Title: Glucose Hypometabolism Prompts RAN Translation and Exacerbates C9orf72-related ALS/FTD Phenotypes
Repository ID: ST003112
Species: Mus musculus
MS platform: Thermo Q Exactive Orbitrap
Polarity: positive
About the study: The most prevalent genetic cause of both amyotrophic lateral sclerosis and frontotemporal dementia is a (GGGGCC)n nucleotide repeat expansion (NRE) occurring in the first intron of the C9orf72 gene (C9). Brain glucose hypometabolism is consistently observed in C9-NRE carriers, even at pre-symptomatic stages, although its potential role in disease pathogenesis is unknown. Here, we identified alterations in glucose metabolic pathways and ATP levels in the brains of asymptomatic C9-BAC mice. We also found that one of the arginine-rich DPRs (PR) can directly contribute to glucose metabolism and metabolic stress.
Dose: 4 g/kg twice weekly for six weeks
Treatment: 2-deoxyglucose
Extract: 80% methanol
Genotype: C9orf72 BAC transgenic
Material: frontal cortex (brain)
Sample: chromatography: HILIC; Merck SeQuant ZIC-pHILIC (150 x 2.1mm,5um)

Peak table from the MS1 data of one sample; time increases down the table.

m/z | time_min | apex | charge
647.143 | 14.28 | 2.3e5 | 1
70.127 | 14.28 | 1.4e5 | -
269.076 | 14.28 | 1.3e5 | -
241.081 | 14.28 | 1.2e5 | -
452.149 | 14.28 | 9.9e4 | -
366.150 | 14.28 | 9.4e4 | -
451.166 | 14.28 | 9.2e4 | -
384.070 | 14.28 | 5.0e4 | -
259.092 | 14.28 | 4.9e4 | -
279.158 | 14.28 | 4.8e4 | -
371.314 | 14.30 | 5.3e5 | 1
609.187 | 14.30 | 5.3e5 | 1
322.123 | 14.30 | 4.1e5 | 1
194.084 | 14.30 | 2.8e5 | 1
475.202 | 14.30 | 2.7e5 | 1
363.150 | 14.30 | 2.6e5 | 1
239.138 | 14.30 | 1.6e5 | 1
400.243 | 14.30 | 1.3e5 | 1
516.184 | 14.30 | 8.8e4 | -
70.240 | 14.30 | 7.2e4 | -
653.151 | 14.30 | 6.7e4 | -
212.085 | 14.30 | 6.6e4 | -
241.154 | 14.30 | 6.5e4 | -
76.273 | 14.30 | 6.4e4 | -
212.084 | 14.30 | 6.2e4 | -
667.081 | 14.30 | 5.8e4 | -
88.039 | 14.30 | 5.7e4 | -
378.149 | 14.30 | 5.5e4 | -
239.127 | 14.30 | 5.3e4 | -
136.039 | 14.30 | 5.2e4 | -
389.075 | 14.30 | 4.6e4 | -
195.076 | 14.30 | 4.4e4 | -
264.090 | 14.30 | 4.2e4 | -
171.138 | 14.30 | 4.0e4 | -
538.166 | 14.32 | 4.2e5 | 1
158.044 | 14.32 | 1.6e5 | -
378.186 | 14.32 | 1.0e5 | -
383.216 | 14.32 | 7.2e4 | -
174.112 | 14.32 | 4.9e4 | -
260.171 | 14.32 | 4.7e4 | -
